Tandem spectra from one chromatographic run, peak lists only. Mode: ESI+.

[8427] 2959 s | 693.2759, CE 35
    271.2050|3
    301.1584|3
    319.1792|3
    337.1062|3
    401.3679|2
    478.2467|12
    504.3007|9
    522.1840|8
    531.3500|3
    536.2707|37
    601.3812|5
    625.3759|3
    633.2499|16
    643.2187|16
    657.2807|9
    660.6573|4
    661.3329|100
    675.4052|13

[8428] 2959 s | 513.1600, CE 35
    211.1606|22
    247.2180|15
    249.2555|24
    287.0988|15
    289.3456|31
    350.8043|22
    364.8525|19
    379.2587|15
    380.9784|15
    385.4116|16
    427.3066|74
    447.0760|17
    463.4390|16
    469.3271|79
    476.1853|22
    480.2805|37
    481.5720|30
    482.3022|17
    485.1540|20
    487.9100|19
    494.2861|100
    495.2937|48

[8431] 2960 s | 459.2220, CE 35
    135.0872|12
    136.0926|4
    175.0665|23
    176.0729|8
    189.0768|6
    193.1344|39
    194.0632|14
    211.0573|100
    212.0826|36
    231.0499|5
    308.2549|2
    313.0890|12
    379.3485|2
    423.1564|17
    424.1512|12
    441.2067|21
    442.1611|23

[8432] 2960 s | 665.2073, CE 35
    271.0732|100
    415.2797|2
    433.2001|56
    503.1774|7
    519.1374|9
    603.2559|4
    646.5754|3

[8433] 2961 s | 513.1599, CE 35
    175.0186|7
    191.2401|8
    258.1785|8
    272.2863|9
    286.7686|7
    311.1877|8
    314.8302|11
    317.0975|10
    333.7232|27
    345.1453|11
    350.2905|14
    375.3632|12
    382.2191|9
    423.2947|28
    427.1824|68
    437.1129|15
    452.1464|8
    453.2807|21
    469.2866|34
    480.3808|13
    494.4444|100
    495.4330|33

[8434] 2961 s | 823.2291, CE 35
    271.0757|64
    433.1777|8
    475.1495|2
    501.2064|2
    519.1382|100
    557.2667|3
    575.2060|8
    804.8414|4
    805.4443|3

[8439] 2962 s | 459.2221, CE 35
    133.0416|3
    135.0743|12
    175.0737|22
    187.0295|2
    189.0813|5
    193.0507|33
    194.1164|4
    211.0518|100
    212.1568|6
    230.8801|3
    313.2317|6
    423.1213|16
    441.0674|27
    442.1802|5

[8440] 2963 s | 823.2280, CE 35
    271.1776|67
    433.1343|8
    475.2184|2
    519.1877|100
    575.2334|6
    805.3330|5

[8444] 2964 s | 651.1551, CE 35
    271.1163|100
    272.1824|10
    433.1556|4
    475.2558|4
    519.1392|55
    520.1868|13
    565.1336|4

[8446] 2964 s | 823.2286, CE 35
    271.0804|69
    433.0941|9
    475.1284|3
    519.2170|100
    575.3076|6
    737.3078|2
    805.2264|3

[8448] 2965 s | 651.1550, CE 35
    271.0848|100
    433.0560|5
    475.2203|3
    519.2232|64
    565.0897|5
    633.1730|2

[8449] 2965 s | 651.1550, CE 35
    271.0711|100
    272.0735|14
    403.2432|3
    433.1120|5
    475.2345|4
    519.1608|67
    520.1371|13
    565.1595|7

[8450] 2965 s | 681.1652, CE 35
    258.2091|3
    286.0729|9
    287.0577|2
    301.1566|100
    302.1163|19
    433.2139|2
    463.1954|4
    505.1424|3
    549.2025|48
    550.1768|16
    595.1249|6
    596.1334|2

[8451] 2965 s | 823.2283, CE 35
    271.1066|58
    272.1893|3
    433.1414|7
    475.2233|3
    519.1413|100
    520.1345|7
    575.2434|7
    805.2328|3

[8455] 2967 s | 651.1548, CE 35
    271.0649|100
    403.2231|2
    433.0545|6
    519.1463|59
    565.1897|5

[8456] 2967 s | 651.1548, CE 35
    271.0502|100
    272.1609|13
    403.2130|2
    433.1146|4
    475.1461|3
    519.1634|65
    520.2225|13
    565.0637|6

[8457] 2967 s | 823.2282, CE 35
    271.1225|55
    272.1708|2
    433.1332|8
    475.2566|2
    519.1572|100
    520.1987|5
    575.2620|7

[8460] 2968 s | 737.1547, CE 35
    271.0698|100
    433.1659|3
    489.1481|5
    519.2379|51
    651.1640|11
    719.1699|3

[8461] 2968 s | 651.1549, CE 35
    271.0816|100
    403.2164|2
    433.1879|5
    475.1644|4
    519.2131|61
    565.1158|5

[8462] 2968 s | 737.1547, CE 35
    271.0895|100
    272.1127|11
    433.1147|3
    475.1725|2
    489.1401|6
    519.1111|53
    520.1880|10
    605.1892|2
    651.1329|10
    652.2830|3
    693.1690|2
    719.1393|2

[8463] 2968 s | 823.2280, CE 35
    271.0919|57
    433.1280|7
    475.2513|2
    519.1920|100
    520.1786|5
    575.2690|6
    805.2363|2

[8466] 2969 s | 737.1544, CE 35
    271.0550|100
    433.0548|3
    489.2851|5
    519.2127|46
    605.1722|5
    651.1638|8
    693.2137|2
    719.1904|3

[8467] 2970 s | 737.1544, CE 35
    271.0815|100
    272.0518|18
    433.0730|4
    475.1439|2
    489.1353|5
    519.1715|48
    520.1390|13
    605.1768|6
    651.1471|9
    652.2568|3
    693.1026|2
    719.1174|3

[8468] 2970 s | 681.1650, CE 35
    258.0269|3
    259.1397|2
    286.0207|9
    287.0805|9
    301.0981|89
    302.1119|100
    303.1297|20
    434.1694|2
    463.2266|3
    464.2012|8
    465.2022|2
    505.2832|2
    506.2097|5
    549.2218|19
    550.1859|70
    551.2316|23
    595.3370|4
    596.1356|9
    597.2155|4
    638.1324|2
    664.1786|2

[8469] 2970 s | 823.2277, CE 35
    271.1236|56
    272.1288|33
    273.1119|3
    433.1547|4
    434.1911|6
    476.2437|2
    519.1987|56
    520.1818|100
    521.2535|11
    575.2270|4
    576.2938|7
    738.3238|2
    806.2410|4

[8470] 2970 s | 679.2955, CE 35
    337.3016|2
    401.3393|7
    464.3192|10
    478.4476|2
    490.3339|9
    508.0433|8
    522.1982|22
    587.2725|4
    603.0181|4
    603.6591|2
    611.5441|3
    619.3828|6
    629.2918|15
    643.3957|8
    647.3997|100
    660.3826|4
    661.3334|8

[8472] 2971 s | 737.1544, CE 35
    271.1174|100
    272.2070|10
    433.1188|3
    489.1844|5
    519.1463|47
    520.2427|7
    605.2209|11
    606.2583|2
    651.1801|9
    693.2686|3
    719.2175|2

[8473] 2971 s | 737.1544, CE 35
    271.0840|100
    272.0895|77
    273.2118|8
    433.1035|3
    434.0969|4
    476.2370|3
    489.1781|3
    490.2142|6
    519.3029|26
    520.1895|53
    521.1636|10
    605.1538|4
    606.1516|17
    607.2839|4
    651.3448|2
    652.1422|15
    653.2111|3
    694.2425|4
    720.0613|4

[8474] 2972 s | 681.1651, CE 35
    258.2164|3
    286.1063|10
    287.0841|9
    301.1044|95
    302.0984|100
    303.1828|21
    434.2007|3
    463.0562|2
    464.1172|6
    465.1964|3
    506.2249|3
    507.2217|2
    549.3666|20
    550.1363|62
    551.2531|23
    596.0251|11
    597.1573|4
    664.1384|3

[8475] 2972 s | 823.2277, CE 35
    271.0857|59
    272.0847|38
    273.1395|5
    433.1614|5
    434.1448|6
    476.2691|2
    519.1727|56
    520.1659|100
    521.1836|15
    575.3594|4
    576.3207|8
    806.3201|4

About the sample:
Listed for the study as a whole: Petroselinum crispum, blank sample
MS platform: LTQ-FT (Thermo Fisher Scientific)
This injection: organism: Petroselinum crispum; cultivar: Paramount; tissue: shoot; treatment: cultivation shelf grown
Data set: LC-MS analysis of parsley
